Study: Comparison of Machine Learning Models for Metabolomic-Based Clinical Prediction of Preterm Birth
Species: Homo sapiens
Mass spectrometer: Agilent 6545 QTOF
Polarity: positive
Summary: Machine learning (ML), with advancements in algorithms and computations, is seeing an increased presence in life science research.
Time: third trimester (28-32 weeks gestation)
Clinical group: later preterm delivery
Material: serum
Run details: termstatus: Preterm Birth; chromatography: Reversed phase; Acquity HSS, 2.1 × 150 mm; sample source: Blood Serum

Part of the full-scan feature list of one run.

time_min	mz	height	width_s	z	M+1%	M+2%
10.59	615.395	3.0e2	5	-	-	-
10.59	156.890	2.7e2	3	-	-	-
10.60	110.008	3.6e2	3	-	-	-
10.61	226.951	4.4e2	3	-	-	-
10.61	214.917	3.2e2	20	-	-	-
10.61	64.016	2.9e2	2	-	-	-
10.62	592.879	7.2e2	13	-	-	-
10.62	476.308	3.9e2	10	-	-	-
10.62	589.900	3.6e2	11	-	-	-
10.63	472.827	5.7e2	12	-	-	-
10.63	399.198	3.7e2	3	-	-	-
10.64	361.233	3.6e2	2	-	-	-
10.64	317.207	3.5e2	3	-	-	-
10.65	592.378	1.1e3	12	-	-	-
10.65	335.182	8.4e2	4	-	-	-
10.65	236.163	7.4e2	4	-	-	-
10.65	366.138	1.1e3	8	-	-	-
10.65	178.580	9.4e2	4	-	-	-
10.65	464.312	6.3e2	7	-	-	-
10.65	331.222	3.3e2	3	-	-	-
10.66	277.179	1.4e3	4	-	-	-
10.66	199.094	7.5e2	4	-	-	-
10.66	262.143	4.3e2	3	-	-	-
10.66	160.950	3.6e2	3	-	-	-
10.66	250.177	2.9e2	4	-	-	-
10.66	399.249	4.3e2	3	-	-	-
10.66	335.218	3.6e2	4	-	-	-
10.67	138.980	4.0e2	81	-	-	-
10.68	147.031	3.2e2	7	-	-	-
10.68	156.891	2.8e2	4	-	-	-
10.69	570.365	1.3e3	13	2	67	-
10.70	114.956	3.5e2	9	-	-	-
10.71	412.318	2.8e2	10	-	-	-
10.71	140.995	3.9e2	7	-	-	-
10.72	327.250	8.7e2	12	-	-	-
10.72	283.224	5.8e2	9	-	-	-
10.72	313.234	4.2e2	10	-	-	-
10.72	567.887	4.5e2	11	-	-	-
10.72	415.301	4.3e2	14	-	-	-
10.73	371.275	9.0e2	10	-	-	-
10.73	693.474	8.6e2	11	1	38	-
10.73	184.003	3.9e2	50	-	-	-
10.73	503.354	3.1e2	4	-	-	-
10.73	883.593	2.7e2	7	-	-	-
10.74	85.941	3.4e2	13	-	-	-
10.74	454.294	3.4e2	5	-	-	-
10.76	78.999	4.4e2	43	-	-	-
10.76	453.291	1.7e3	12	2	56	-
10.77	331.186	9.3e2	4	-	-	-
10.77	450.814	5.0e2	12	2	51	-
10.77	70.991	1.3e3	191	-	-	-
10.77	100.076	3.4e2	3	-	-	-
10.78	397.197	5.4e2	5	-	-	-
10.78	112.019	3.5e2	7	-	-	-
10.78	68.993	3.1e2	3	-	-	-
10.79	367.187	1.3e3	6	-	-	-
10.79	160.949	3.0e2	5	-	-	-
10.79	184.886	2.7e2	4	-	-	-
10.80	335.124	1.4e3	4	-	-	-
10.81	281.171	8.8e2	4	-	-	-
10.81	368.190	3.3e2	2	-	-	-
10.82	548.352	1.4e3	12	-	-	-
10.82	546.376	3.1e2	3	-	-	-
10.83	665.425	4.0e2	12	2	80	-
10.84	548.853	7.9e2	14	-	-	-
10.84	545.874	4.6e2	14	-	-	-
10.85	70.494	3.0e2	5	-	-	-
10.85	214.917	2.8e2	5	-	-	-
10.85	226.951	3.2e2	3	-	-	-
10.87	431.780	5.7e2	11	-	-	-
10.88	156.890	3.4e2	3	-	-	-
10.89	649.448	6.6e2	8	-	-	-
10.89	643.412	5.4e2	12	2	62	-
10.89	140.995	3.3e2	5	-	-	-
10.89	110.008	3.0e2	4	-	-	-
10.90	114.956	3.9e2	11	-	-	-
10.91	495.292	3.7e2	4	-	-	-
10.91	402.263	3.2e2	2	-	-	-
10.92	331.187	4.7e2	3	-	-	-
10.92	524.364	3.1e2	4	-	-	-
10.92	428.801	3.0e2	2	-	-	-
10.92	339.157	7.7e2	4	-	-	-
10.92	141.958	2.9e2	3	-	-	-
10.92	184.886	2.9e2	8	-	-	-
10.93	431.278	1.1e3	11	-	-	-
10.93	349.176	4.1e2	4	-	-	-
10.93	78.999	4.0e2	8	-	-	-
10.93	283.224	3.4e2	3	-	-	-
10.93	523.861	4.7e2	11	-	-	-
10.93	341.153	3.7e2	3	-	-	-
10.93	527.342	3.6e2	5	-	-	-
10.94	324.216	9.3e2	3	-	-	-
10.94	182.961	5.5e2	119	-	-	-
10.94	280.160	3.7e2	3	-	-	-
10.94	839.568	3.7e2	10	-	-	-
10.94	579.291	5.1e2	3	-	-	-
10.94	226.951	3.7e2	6	-	-	-
10.94	250.178	2.9e2	5	-	-	-
10.95	149.023	1.1e3	5	-	-	-
10.96	303.146	3.1e2	3	-	-	-
10.97	526.339	1.4e3	13	2	68	-
10.97	411.092	6.0e2	4	-	-	-
10.97	186.956	2.7e2	3	-	-	-
10.97	621.399	6.1e2	14	-	-	-
11.00	225.911	3.2e2	12	-	-	-
11.02	64.016	3.0e2	2	-	-	-
11.02	795.542	4.4e2	11	-	-	-
11.02	85.941	3.2e2	6	-	-	-
11.03	141.958	2.8e2	4	-	-	-
11.04	126.964	4.3e2	39	-	-	-
11.04	505.328	3.0e2	3	-	-	-
11.04	117.960	2.8e2	4	-	-	-
11.04	279.156	1.0e3	4	-	-	-
11.04	319.223	3.2e2	5	-	-	-
11.04	381.193	2.9e2	4	-	-	-
11.05	621.900	4.1e2	13	-	-	-
11.05	409.265	6.9e2	11	2	58	-
11.06	503.353	5.0e2	3	-	-	-
11.07	504.326	1.2e3	13	2	64	-
11.07	605.421	2.9e2	4	-	-	-
11.07	226.951	3.5e2	11	-	-	-
11.08	501.847	4.5e2	14	-	-	-
11.08	412.319	3.7e2	32	-	-	-
11.08	291.228	3.4e2	3	-	-	-
11.08	184.003	3.0e2	3	-	-	-
11.09	459.328	6.8e2	5	-	-	-
11.09	331.223	6.0e2	4	-	-	-
11.09	327.228	7.9e2	4	-	-	-
11.12	415.301	9.8e2	3	-	-	-
11.13	371.275	1.3e3	4	-	-	-
11.13	599.887	4.6e2	13	-	-	-
11.14	92.006	5.4e2	98	-	-	-
11.15	599.386	7.5e2	12	-	-	-
11.15	184.886	3.1e2	4	-	-	-
11.15	100.076	3.0e2	3	-	-	-
11.17	78.999	4.2e2	8	-	-	-
11.17	751.515	3.5e2	8	-	-	-
11.18	577.874	5.2e2	15	-	-	-
11.20	479.835	3.4e2	12	-	-	-
11.20	297.240	3.6e2	11	-	-	-
11.20	341.264	3.0e2	5	-	-	-
11.21	482.313	1.2e3	12	2	52	-
11.21	577.373	8.7e2	11	-	-	-
11.21	484.471	3.0e2	6	-	-	-
11.22	203.971	5.8e2	88	-	-	-
11.22	380.190	3.4e2	3	-	-	-
11.23	112.018	3.1e2	7	-	-	-
11.24	70.494	2.9e2	6	-	-	-
11.24	184.003	2.7e2	2	-	-	-
11.25	313.214	3.1e2	2	-	-	-
11.25	225.911	2.7e2	10	-	-	-
11.28	391.186	1.3e3	4	1	29	-
11.29	269.208	3.4e2	8	-	-	-
11.29	85.941	4.1e2	45	-	-	-
11.29	307.187	3.9e2	4	-	-	-
11.29	126.962	3.2e2	3	-	-	-
11.30	385.168	4.0e2	3	-	-	-
11.30	243.884	2.9e2	4	-	-	-
11.30	127.072	4.8e2	89	-	-	-
11.31	439.188	6.9e2	3	-	-	-
11.31	211.112	4.8e2	3	-	-	-
11.32	160.949	4.1e2	45	-	-	-
11.33	555.359	7.6e2	11	-	-	-
11.35	555.861	4.8e2	13	-	-	-
11.36	392.190	3.1e2	3	-	-	-
11.36	78.999	3.4e2	8	-	-	-
11.37	140.995	4.6e2	52	-	-	-
11.37	243.884	2.7e2	2	-	-	-
11.38	460.299	7.2e2	12	-	-	-
11.39	81.521	4.4e2	6	-	-	-
11.39	114.956	4.0e2	64	-	-	-
11.40	460.801	4.3e2	10	-	-	-
11.40	64.016	3.3e2	6	-	-	-
11.41	460.268	3.9e2	8	-	-	-
11.42	365.134	3.6e2	6	-	-	-
11.42	269.208	3.2e2	2	-	-	-
11.42	650.420	2.7e2	5	-	-	-
11.43	385.254	4.3e2	4	-	-	-
11.45	313.213	8.1e2	4	-	-	-
11.45	327.228	5.9e2	4	-	-	-
11.46	201.976	1.3e3	86	-	-	-
11.46	533.347	6.1e2	14	2	53	-
11.46	126.965	4.1e2	28	-	-	-
11.47	184.886	2.9e2	9	-	-	-
11.47	78.999	3.7e2	14	-	-	-
11.48	112.018	3.9e2	3	-	-	-
11.49	81.520	3.2e2	5	-	-	-
11.50	438.287	3.8e2	12	-	-	-
11.50	325.213	5.0e2	5	-	-	-
11.51	92.006	4.6e2	61	-	-	-
11.52	341.229	5.0e2	4	-	-	-
11.53	460.268	3.6e2	7	-	-	-
11.58	100.076	3.2e2	7	-	-	-
11.60	513.505	5.4e2	7	-	-	-
11.60	101.071	4.9e2	129	-	-	-
11.60	297.239	3.2e2	4	-	-	-
11.61	606.393	3.6e2	10	-	-	-
11.63	368.423	2.9e2	5	-	-	-
11.65	223.988	5.7e2	74	-	-	-
11.65	425.213	3.9e2	5	-	-	-
